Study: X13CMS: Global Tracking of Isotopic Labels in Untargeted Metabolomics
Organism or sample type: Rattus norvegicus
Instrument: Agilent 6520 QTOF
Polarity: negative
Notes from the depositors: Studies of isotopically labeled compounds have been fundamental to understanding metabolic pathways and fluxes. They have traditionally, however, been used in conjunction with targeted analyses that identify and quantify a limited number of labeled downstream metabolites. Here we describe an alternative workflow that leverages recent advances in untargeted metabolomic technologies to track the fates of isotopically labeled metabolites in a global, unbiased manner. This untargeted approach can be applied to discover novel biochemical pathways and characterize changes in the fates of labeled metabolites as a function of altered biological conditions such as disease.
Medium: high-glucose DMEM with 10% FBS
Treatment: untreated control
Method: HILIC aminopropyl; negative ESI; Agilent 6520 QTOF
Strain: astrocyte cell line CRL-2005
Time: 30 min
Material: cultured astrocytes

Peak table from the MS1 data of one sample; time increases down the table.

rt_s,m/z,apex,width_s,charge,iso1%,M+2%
107,880.576,4.2e3,4,-,-,-
107,850.558,3.5e3,5,-,-,-
107,856.580,3.3e3,5,-,-,-
108,239.104,1.1e4,6,-,-,-
108,840.549,9.2e3,5,1,61,-
108,111.045,8.5e3,6,-,-,-
108,113.058,6.7e3,11,-,-,-
108,129.055,6.2e3,8,-,-,-
108,830.577,4.0e3,4,1,60,-
108,97.063,3.1e3,5,-,-,-
109,832.564,5.6e3,9,1,56,-
109,712.389,5.2e3,4,-,-,-
109,365.238,4.9e3,4,-,-,-
109,317.171,2.9e3,7,-,-,-
109,904.565,2.8e3,8,-,-,-
109,994.604,2.4e3,5,-,-,-
110,307.009,8.8e3,4,-,-,-
110,804.557,6.8e3,4,-,-,-
110,877.558,2.9e3,4,-,-,-
111,87.044,1.1e4,10,-,-,-
111,117.090,8.6e3,4,-,-,-
111,101.058,8.1e3,12,-,-,-
111,175.130,7.3e3,4,-,-,-
111,806.554,7.0e3,4,-,-,-
111,219.099,4.8e3,7,-,-,-
111,158.122,3.2e3,23,-,-,-
111,100.039,2.9e3,6,-,-,-
111,229.130,2.9e3,5,-,-,-
112,776.542,1.2e4,7,1,49,-
112,232.117,1.2e4,3,-,-,-
112,137.060,8.9e3,5,-,-,-
112,854.281,7.5e3,4,-,-,-
112,42.000,6.6e3,6,-,-,-
112,654.300,5.4e3,6,-,-,-
112,183.102,5.1e3,5,-,-,-
112,130.085,3.9e3,99,-,-,-
112,261.133,3.4e3,6,-,-,-
112,43.020,2.7e3,6,-,-,-
113,740.510,9.3e3,6,1,46,-
113,789.527,8.9e3,8,-,-,-
113,607.339,8.9e3,4,-,-,-
113,644.955,8.6e3,4,-,-,-
113,739.499,7.6e3,7,-,-,-
113,608.351,7.5e3,3,-,-,-
113,694.951,7.2e3,4,-,-,-
113,407.221,6.9e3,4,-,-,-
113,569.348,6.7e3,4,-,-,-
113,865.496,6.7e3,4,-,-,-
113,987.633,5.8e3,4,-,-,-
113,771.505,5.5e3,20,-,-,-
113,494.321,5.3e3,4,-,-,-
113,501.288,5.2e3,4,-,-,-
113,797.522,4.6e3,7,-,-,-
113,369.209,4.5e3,6,-,-,-
113,438.265,4.5e3,5,-,-,-
113,463.288,4.4e3,5,-,-,-
113,587.358,3.8e3,4,-,-,-
113,823.541,3.8e3,8,-,-,-
113,1287.853,3.5e3,6,-,-,-
113,812.505,3.2e3,4,-,-,-
113,1029.662,2.6e3,5,-,-,-
114,513.321,1.1e4,28,-,-,-
114,618.339,1.1e4,7,1,41,22
114,616.324,9.1e3,6,-,-,-
114,745.496,7.7e3,18,-,-,-
114,594.958,7.1e3,6,-,-,-
114,544.962,6.1e3,11,-,-,-
114,744.948,6.0e3,4,-,-,-
114,1051.640,5.8e3,5,-,-,-
114,662.945,5.5e3,4,-,-,-
114,843.531,4.8e3,8,-,-,-
114,867.525,4.7e3,8,-,-,-
114,293.173,4.2e3,10,-,-,-
114,777.532,4.1e3,19,-,-,-
114,444.969,3.8e3,38,-,-,-
114,588.303,3.6e3,7,-,-,-
114,674.381,2.9e3,10,-,-,-
114,824.511,2.4e3,9,-,-,-
114,325.182,9.0e3,13,-,-,-
114,842.540,5.5e3,9,-,-,-
114,706.398,5.3e3,11,-,-,-
114,677.483,4.4e3,9,-,-,-
114,394.974,4.3e3,15,-,-,-
114,174.054,4.1e3,8,-,-,-
114,680.403,3.9e3,11,-,-,-
114,627.402,3.7e3,22,-,-,-
114,866.533,3.4e3,11,-,-,-
114,702.401,3.3e3,10,-,-,-
114,854.543,3.1e3,11,-,-,-
114,612.949,3.0e3,7,-,-,-
114,728.392,2.5e3,14,-,-,-
114,827.509,2.4e3,7,-,-,-
115,241.214,8.1e3,22,-,-,-
115,311.165,7.3e3,11,-,-,-
115,489.286,7.2e3,18,1,34,-
115,868.555,4.5e3,12,-,-,-
115,344.979,4.0e3,18,-,-,-
115,311.292,3.6e3,16,-,-,-
115,740.349,2.7e3,7,-,-,-
116,227.199,1.1e4,30,-,-,-
